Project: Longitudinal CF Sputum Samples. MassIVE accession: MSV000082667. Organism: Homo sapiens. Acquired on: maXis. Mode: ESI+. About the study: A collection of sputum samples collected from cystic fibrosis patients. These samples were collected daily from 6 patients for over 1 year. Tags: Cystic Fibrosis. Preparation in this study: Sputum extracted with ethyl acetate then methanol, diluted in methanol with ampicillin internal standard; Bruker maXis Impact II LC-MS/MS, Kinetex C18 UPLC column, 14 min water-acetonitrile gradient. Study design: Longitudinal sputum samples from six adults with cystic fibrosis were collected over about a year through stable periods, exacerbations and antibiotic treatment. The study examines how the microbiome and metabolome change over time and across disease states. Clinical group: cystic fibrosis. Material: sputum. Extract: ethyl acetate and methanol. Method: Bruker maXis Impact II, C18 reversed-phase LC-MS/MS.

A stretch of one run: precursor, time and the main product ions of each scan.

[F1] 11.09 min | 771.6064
m/z;RA (%)
184.0742;100
185.0792;7
627.5332;2
767.5785;5
768.5879;14
769.5812;7
771.6124;11

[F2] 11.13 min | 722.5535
m/z;RA (%)
125.0031;2
146.9846;3
149.1414;2
164.0048;4
184.0743;77
185.0761;3
186.0723;3
201.1636;2
203.1790;2
263.2631;2
359.2577;2
361.2697;13
362.2813;2
364.2570;3
441.2349;2
540.4716;3
583.5007;3
679.4739;2
681.4757;3
720.5848;6
722.5511;100

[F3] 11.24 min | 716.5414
m/z;RA (%)
96.0908;4
104.1127;2
109.1054;4
125.0017;2
165.0925;4
167.1469;3
172.9908;3
184.0736;100
185.0746;3
186.0811;2
239.2439;4
265.2473;3
282.2885;2
288.1392;3
288.1962;2
308.2821;2
337.2722;4
339.2909;9
340.2990;6
341.2944;3
362.2052;3
378.2700;3
390.2796;2
474.3924;2
482.3668;3
497.2763;3
545.3680;4
575.5071;17
576.4971;8
576.5458;3
577.5120;11
578.5190;12
578.5848;3
660.3609;3
713.5743;2
714.6579;3

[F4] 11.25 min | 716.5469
m/z;RA (%)
84.0826;3
111.1087;2
113.0974;4
133.0993;4
184.0748;100
185.0762;5
225.0641;3
263.2381;5
280.3023;3
293.2836;5
309.3027;3
337.2781;5
338.2759;2
339.2895;11
341.2859;3
359.0329;2
378.2663;3
393.2985;3
420.2326;2
497.2681;4
498.2820;2
575.5090;17
576.5126;4
577.5131;12
578.5294;4
657.4688;2

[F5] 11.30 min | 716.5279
m/z;RA (%)
98.9865;3
109.1234;2
121.1042;3
123.1184;3
125.0032;3
151.1152;3
163.1500;2
184.0742;100
185.0799;3
189.1623;3
193.1605;2
194.1675;3
265.2527;6
279.1093;3
293.2840;3
337.2706;4
339.2952;6
341.3000;2
363.1620;2
364.1774;4
420.2449;3
476.3353;2
478.3189;2
482.3558;2
497.2788;19
498.2883;9
575.5016;17
576.5130;9
577.5177;25
578.5213;4
655.4547;4
691.4346;3
713.5430;3
714.4005;3
714.5424;2
716.5208;3

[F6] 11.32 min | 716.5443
m/z;RA (%)
86.0981;3
97.1047;3
124.1219;2
125.0020;5
125.1356;4
155.0103;3
165.0275;3
169.0888;4
179.1871;3
184.0755;100
184.1125;4
189.1237;2
223.0873;4
243.1325;4
305.1723;2
337.2694;9
339.2893;14
355.0893;3
363.1710;2
378.2776;5
475.2970;3
497.2780;14
498.2762;4
504.3291;2
575.5006;10
576.4965;4
577.5133;20
578.4520;3
579.4634;3
671.5912;2
713.5930;2

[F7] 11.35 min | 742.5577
m/z;RA (%)
95.0863;3
113.1369;3
123.1183;3
127.1185;2
133.0994;2
146.9827;4
147.1450;2
149.1359;3
164.0109;3
164.9962;2
169.0891;2
184.0753;100
185.0747;6
186.0780;3
234.1485;2
235.1429;2
306.2838;3
308.1479;5
309.1537;2
339.2873;3
341.3055;2
362.2746;2
369.3640;2
517.5076;2
599.4891;2
600.5103;3
601.5142;14
602.5168;5
603.5342;27
604.5479;8
605.5512;12
681.4735;3
683.4705;4
683.5739;2
739.5471;2
742.5605;2

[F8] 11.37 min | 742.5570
m/z;RA (%)
121.1034;2
145.9982;2
146.9829;7
154.1364;3
164.0153;2
184.0750;100
185.0808;6
235.1496;2
282.2697;2
308.1445;3
308.2932;2
337.2761;4
339.2885;2
349.2710;3
601.5106;12
601.8962;2
602.5112;4
603.5311;22
604.5443;7
605.5532;15
681.4759;3
683.4842;2
684.5060;3
703.4695;2

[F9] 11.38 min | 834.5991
m/z;RA (%)
86.1004;7
93.0871;5
146.9843;49
164.9955;7
184.0743;100
185.0788;9
186.0831;10
200.2401;4
203.1790;4
248.1946;6
291.2693;5
293.2758;5
328.2796;5
330.2414;4
361.2699;15
474.3521;4
503.3441;5
627.5307;13
629.5421;4
630.5585;6
631.5745;4
649.5210;18
649.5876;5
650.5303;15
651.5309;22
652.5430;17
652.6166;4
653.5424;11
773.5121;18
774.5311;16
775.5309;24
776.5363;11
776.5939;12
777.5369;5
832.5773;28
834.5966;52

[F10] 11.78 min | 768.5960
m/z;RA (%)
104.1074;10
184.0746;100
184.1072;8
185.0813;11
578.5539;5
580.5445;7
627.5952;5
766.5233;7
766.5681;5

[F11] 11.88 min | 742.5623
m/z;RA (%)
95.0872;5
97.1063;2
109.1043;2
146.9868;5
164.0098;3
184.0744;100
185.0791;6
265.2518;3
308.2994;2
310.3212;2
337.2728;4
339.2921;4
353.1494;2
383.2171;2
460.2874;2
599.5131;2
601.5212;16
602.5325;4
603.5389;24
604.5372;3
605.5464;10
680.4700;2
681.4792;5
684.5039;2
703.4604;4
739.5281;2
742.5608;5

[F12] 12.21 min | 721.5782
m/z;RA (%)
109.1041;3
120.9690;3
121.1046;3
147.1187;4
164.0122;3
184.0748;100
185.0787;9
203.1794;2
279.2679;3
361.2725;17
362.2711;3
364.2575;10
365.2653;2
419.2882;3
561.5211;2
577.5175;5
578.5234;5
583.5120;3

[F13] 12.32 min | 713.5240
m/z;RA (%)
125.0067;5
135.1192;5
146.9821;6
184.0742;100
185.0810;3
197.1150;4
199.0982;4
275.2001;3
279.2771;4
293.1387;4
339.2883;17
340.2967;4
378.2712;4
417.2299;4
499.3054;5
502.4089;4
507.5052;5
539.4669;3
555.5120;4
573.4902;4
575.4964;7
576.5042;5
598.3132;3
652.4739;5
653.4512;16
654.4380;3
665.7332;7
711.6308;4

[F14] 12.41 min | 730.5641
m/z;RA (%)
95.0887;5
163.1503;3
184.0747;100
185.0715;4
264.2684;5
265.2679;2
308.2996;3
313.2739;3
337.2734;24
338.2779;3
339.2897;19
340.2947;6
390.2739;2
392.2868;3
589.5433;4
591.5863;2
728.5636;2

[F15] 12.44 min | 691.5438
m/z;RA (%)
169.0462;9
181.0237;5
184.0748;100
201.1590;6
313.2620;7
325.2800;6
335.1374;6
364.2119;6
364.3175;7
390.3019;7
435.3470;5
505.3003;10
547.2227;7
549.4956;7
689.5140;7

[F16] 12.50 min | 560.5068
m/z;RA (%)
109.0688;8
148.0874;9
159.0789;5
237.1081;5
277.1665;5
278.1524;7
298.1218;9
355.1329;8
355.1990;5
377.1998;6
461.3868;6
501.3866;5
560.5012;100

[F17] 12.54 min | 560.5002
m/z;RA (%)
146.1082;1
155.1136;2
177.1309;1
181.1275;2
237.1143;2
255.1231;2
256.0951;2
264.2692;2
265.2752;2
284.2868;2
297.2007;1
361.3015;2
375.2840;1
389.2492;1
454.3188;1
560.4968;100

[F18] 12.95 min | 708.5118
m/z;RA (%)
184.0744;100
184.1153;4
185.0989;9
186.0864;7
225.2639;5
235.1338;5
279.1214;8
302.0683;4
337.2043;5
359.2634;5
373.2650;4
384.1420;5
417.2647;4
434.2953;5
439.2009;11
495.2653;44
496.2652;14
497.2688;7
525.3489;5
551.3218;65
551.6721;5
552.3387;31
552.3894;10
554.3544;6
564.5563;4
565.5432;4
607.3904;67
607.5015;4
608.3968;35
609.3969;11
663.4468;45
664.4576;35
665.4703;10
704.5129;5
705.5161;4
706.5606;5

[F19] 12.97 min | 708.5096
m/z;RA (%)
86.1013;3
141.1304;3
184.0719;51
185.0710;5
239.0875;3
270.1413;4
306.2875;2
364.2596;3
439.2063;13
468.3011;2
495.2610;57
495.3218;5
495.5049;4
495.6024;2
496.2746;17
496.3520;3
497.2768;2
551.3267;70
551.4338;3
552.3313;39
553.2846;3
553.3390;5
563.5296;2
564.2675;3
607.3889;100
607.5577;3
608.3880;23
609.3958;10
650.4039;3
663.4523;59
663.7681;3
664.4543;33
665.4504;9
665.4921;4
666.4665;2
708.5112;3

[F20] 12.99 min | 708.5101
m/z;RA (%)
184.0740;19
439.1983;3
439.2379;3
440.2118;2
495.2675;53
496.2675;18
497.2737;3
551.3260;100
552.3306;33
553.3350;7
607.3912;97
608.3913;49
609.3937;8
610.3880;2
663.4512;70
664.4545;34
665.4575;14
666.4752;2
706.5625;2

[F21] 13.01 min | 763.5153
m/z;RA (%)
101.0741;22
146.9841;6
164.0124;2
184.0743;100
185.0772;5
186.0780;2
279.2692;3
559.5014;2
581.4836;2
705.4811;14
706.4816;5
760.5791;5
761.5792;3

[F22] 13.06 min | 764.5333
m/z;RA (%)
101.0739;23
146.9846;6
184.0745;100
185.0796;4
279.2663;2
705.4786;11
706.4839;6
707.4892;2
709.5107;2
761.5907;2

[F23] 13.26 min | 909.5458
m/z;RA (%)
161.1361;4
184.0753;54
185.0780;11
217.9237;4
265.0072;4
283.0209;100
286.9910;19
289.2543;4
341.3035;9
342.3115;6
524.2154;4
544.3364;4
599.4913;4
605.5434;4
625.5126;4
627.5302;13
628.5423;16
629.5477;23
629.6013;8
630.5496;7
631.5724;4
649.5212;20
650.5175;11
651.5372;4
762.3561;4
769.4833;6
773.5204;4
783.5192;4
794.4847;3
803.9769;4
853.6736;6
860.1495;4
906.7135;7
907.5246;7
907.7212;5
909.5471;44

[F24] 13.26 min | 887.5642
m/z;RA (%)
117.0705;9
164.0076;11
184.0726;62
185.0781;15
226.1285;9
230.1970;7
245.1515;8
250.2576;6
280.2635;8
283.0172;100
284.0211;11
292.2690;8
293.1696;7
341.3058;31
342.3029;11
393.3023;7
603.5397;12
604.5378;7
605.5409;13
606.5494;15
611.5224;10
625.4991;7
627.5307;99
628.5355;52
629.5546;22
630.5663;19
631.4601;6
631.5526;11
669.3503;7
756.5549;10
816.5740;18
822.5517;6
883.7283;14
884.5920;9
885.5382;11
887.5536;36

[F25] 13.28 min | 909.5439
m/z;RA (%)
133.1057;5
184.0741;52
184.1037;4
185.0767;12
245.1327;5
247.1629;4
267.2632;4
269.2290;7
274.1056;4
281.0201;5
283.0187;100
284.0260;5
286.9821;11
341.3087;8
342.3121;6
351.3776;4
387.1741;4
495.2956;5
533.9068;4
577.5259;5
627.5366;14
628.5352;20
629.5478;25
630.5596;16
631.5474;7
632.5485;6
640.2993;4
649.5146;27
650.5237;5
713.2023;4
735.5558;5
774.5600;6
906.7449;8
907.5213;19
907.7336;11
909.5551;45

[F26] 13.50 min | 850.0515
m/z;RA (%)
129.1071;9
136.0779;7
184.0760;30
188.1185;6
240.0971;5
245.1359;5
248.9045;6
295.1959;5
313.2145;5
319.1853;7
344.7291;6
367.1429;6
376.9497;6
378.0031;6
401.2171;7
404.6762;5
420.0709;8
423.6768;6
475.3622;6
476.7679;6
488.4713;7
588.0168;5
602.0297;6
605.5465;8
613.5938;8
625.6572;5
669.8495;6
674.6185;5
729.7189;6
731.2572;5
769.5455;8
808.0002;100
808.9983;20
809.9982;6
820.4962;5
830.4468;5

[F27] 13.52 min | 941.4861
m/z;RA (%)
120.0860;48
121.1026;42
136.0781;46
158.9700;60
165.0963;42
184.0724;86
219.1033;35
278.1188;39
279.2667;35
325.1911;54
327.1799;36
341.3124;43
359.1637;100
495.1674;63
510.1892;39
519.4375;43
583.5021;40
584.8633;47
605.5483;68
646.9073;49
657.2077;81
699.4694;38
729.3378;50
732.5609;39
737.0204;38
760.0294;38
785.0398;66
841.5165;55
854.9181;36
894.0834;54
902.8537;58
911.2573;38
919.2245;50
924.4553;38
929.4408;46
937.7986;37

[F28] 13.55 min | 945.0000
m/z;RA (%)
104.1072;12
158.9192;14
210.9631;13
341.3074;12
356.2330;15
358.1772;16
359.1671;55
360.1708;21
361.1817;14
446.9301;21
453.0056;13
486.3251;12
495.1508;13
520.2059;15
536.7583;13
551.4955;13
620.3077;13
629.4038;15
630.2872;14
637.2228;13
650.9696;18
723.7423;14
756.5020;13
762.6942;16
764.6825;15
766.4731;13
767.4532;12
785.6878;12
796.9588;22
798.0564;15
819.2624;14
824.9399;13
826.2936;23
892.7148;12
941.4854;12
944.9956;100

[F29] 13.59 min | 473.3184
m/z;RA (%)
93.9488;6
99.0407;6
104.1333;7
123.1191;8
150.0111;31
151.0037;6
169.9627;8
172.0219;7
180.9036;6
180.9759;7
190.9533;7
190.9756;8
191.9699;6
192.1144;6
200.0630;100
200.1320;7
201.0646;11
202.0594;28
216.0245;7
217.0748;10
218.0822;6
223.0238;6
227.9199;6
233.9821;7
242.9219;8
254.8801;7
262.9035;8
267.9347;10
269.1073;7
279.9846;11
290.1526;6
335.1778;7
346.8464;6
348.3282;7
362.7338;9
473.3172;43

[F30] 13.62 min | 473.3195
m/z;RA (%)
82.0597;9
136.9545;7
149.0027;11
150.0084;7
154.9458;8
168.9941;9
187.0474;7
191.0502;7
193.0140;10
200.0624;100
201.0628;9
202.0594;40
204.0530;10
209.9856;9
212.9239;7
216.9776;7
217.0685;6
222.9445;8
235.8022;8
243.0032;7
268.1252;11
282.1318;7
303.3533;7
309.0091;7
336.9638;8
342.8932;9
349.4321;7
354.1975;9
354.8299;10
360.8294;7
380.1887;9
389.2200;9
400.8473;8
412.7932;7
417.1300;8
473.3159;88

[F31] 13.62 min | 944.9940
m/z;RA (%)
270.0760;10
318.9295;13
360.1821;10
362.1839;11
484.1831;13
494.1219;14
535.2056;9
600.8887;12
605.6211;9
626.4890;15
627.5406;16
646.0648;9
656.6648;16
665.2062;11
669.4440;11
680.3711;15
681.1885;10
704.9141;11
754.0966;10
810.1320;15
813.2231;11
925.4717;14
945.0015;100
